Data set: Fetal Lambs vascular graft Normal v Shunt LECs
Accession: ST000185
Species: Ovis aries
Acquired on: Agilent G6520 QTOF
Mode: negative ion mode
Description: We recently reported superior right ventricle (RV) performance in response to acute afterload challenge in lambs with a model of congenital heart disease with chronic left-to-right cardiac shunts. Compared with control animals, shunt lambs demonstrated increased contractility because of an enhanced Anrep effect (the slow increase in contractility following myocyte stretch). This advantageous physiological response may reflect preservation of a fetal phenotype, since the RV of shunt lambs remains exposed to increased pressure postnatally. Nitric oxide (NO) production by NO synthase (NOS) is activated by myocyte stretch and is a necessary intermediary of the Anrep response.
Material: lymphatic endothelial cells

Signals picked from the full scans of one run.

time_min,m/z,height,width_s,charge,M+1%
26.22,534.807,4.4e3,257,1,45
26.32,398.899,3.2e3,6,-,-
26.33,194.958,3.7e3,6,-,-
26.40,908.052,1.7e3,85,1,31
26.45,440.864,2.0e3,17,1,39
26.48,398.862,2.5e3,26,-,-
26.50,397.864,3.4e3,22,-,-
26.50,234.920,1.9e3,12,-,-
26.52,121.029,7.2e3,59,1,12
26.52,414.862,2.7e3,19,-,-
26.52,293.887,1.9e3,8,-,-
26.53,335.901,3.2e3,26,-,-
26.53,194.881,2.2e3,40,-,-
26.55,338.895,2.4e3,26,-,-
26.58,165.018,5.9e3,52,-,-
26.58,156.946,3.2e3,48,-,-
26.58,337.897,3.1e3,25,-,-
26.60,292.890,1.1e4,33,-,-
26.62,136.936,8.4e3,56,-,-
26.62,235.014,2.5e3,20,-,-
26.62,234.923,1.6e3,10,-,-
26.63,172.958,3.5e4,51,-,-
26.63,370.868,3.0e3,32,-,-
26.65,154.947,3.0e4,51,-,-
26.65,232.924,1.1e4,89,-,-
26.65,194.938,3.6e3,45,-,-
26.65,116.962,2.7e3,48,-,-
26.65,254.902,2.0e3,68,-,-
26.67,310.901,4.3e3,34,-,-
26.67,352.856,3.7e3,31,-,-
26.67,293.890,2.6e3,33,-,-
26.68,173.957,4.3e3,38,-,-
26.68,174.955,3.4e3,45,-,-
26.68,274.880,2.3e3,31,-,-
26.68,294.889,2.3e3,30,-,-
26.70,234.922,1.7e3,17,-,-
26.70,706.994,1.6e3,303,-,-
26.73,233.924,1.8e3,75,-,-
26.75,155.947,3.5e3,48,-,-
26.85,280.982,1.7e3,10,-,-
26.87,330.984,2.2e3,6,-,-
26.88,186.973,2.0e3,38,-,-
26.90,433.295,4.2e3,43,-,-
26.90,380.974,2.0e3,9,-,-
26.90,225.012,2.0e3,8,-,-
26.92,199.170,2.9e3,19,-,-
26.93,235.181,3.8e3,19,-,-
26.93,407.278,1.7e3,34,1,28
26.98,265.148,2.7e4,11,1,16
26.98,227.201,2.7e3,13,1,18
26.98,439.112,2.6e3,9,-,-
27.02,248.973,3.4e4,20,1,4
27.03,256.236,2.3e3,27,-,-
27.03,293.181,1.7e3,77,-,-
27.05,311.169,5.4e3,12,1,21
27.05,325.184,2.1e3,136,1,23
27.05,310.901,2.0e3,79,-,-
27.08,235.022,2.4e3,8,-,-
27.15,225.012,2.1e3,18,-,-
27.20,244.965,2.4e3,52,-,-
27.23,286.912,2.0e3,118,-,-
27.25,193.032,2.0e3,25,-,-
27.27,249.015,6.7e3,16,-,-
27.37,412.831,2.2e3,18,-,-
27.42,282.254,1.7e3,15,-,-
27.45,1040.037,1.8e3,265,-,-
27.63,194.910,1.9e3,10,-,-
27.67,249.016,6.6e3,17,-,-
27.73,194.937,1.6e3,6,-,-
27.75,534.808,2.2e3,61,-,-
27.75,456.831,1.7e3,88,1,42
27.80,193.024,2.2e3,14,-,-
27.83,235.024,2.8e3,9,-,-
27.83,282.251,1.6e3,48,-,-
27.88,474.841,4.1e3,133,-,-
27.88,412.831,2.0e3,18,-,-
27.90,396.863,5.1e3,152,-,-
27.98,475.841,1.6e3,94,-,-
28.00,249.014,6.3e3,16,-,-
28.00,193.028,2.4e3,16,-,-
28.08,235.022,2.7e3,7,-,-
28.12,398.861,1.6e3,64,1,27
28.17,1031.979,1.9e3,118,-,-
28.27,534.807,1.7e3,67,1,45
28.28,412.836,1.7e3,5,-,-
28.38,173.959,1.6e3,8,-,-
28.45,235.018,2.7e3,9,-,-
28.47,412.831,1.8e3,26,-,-
28.53,1031.972,2.0e3,15,-,-
28.68,194.936,1.8e3,17,-,-
28.72,235.020,2.5e3,9,-,-
28.72,193.029,2.0e3,11,-,-
28.83,412.837,1.6e3,23,-,-
28.93,201.025,2.6e3,99,-,-
28.93,194.893,2.0e3,14,-,-
28.95,410.858,1.9e3,11,-,-
29.12,276.946,1.8e3,82,-,-
29.30,194.889,1.9e3,17,-,-
29.37,412.834,1.8e3,21,-,-
29.37,286.911,1.7e3,101,-,-
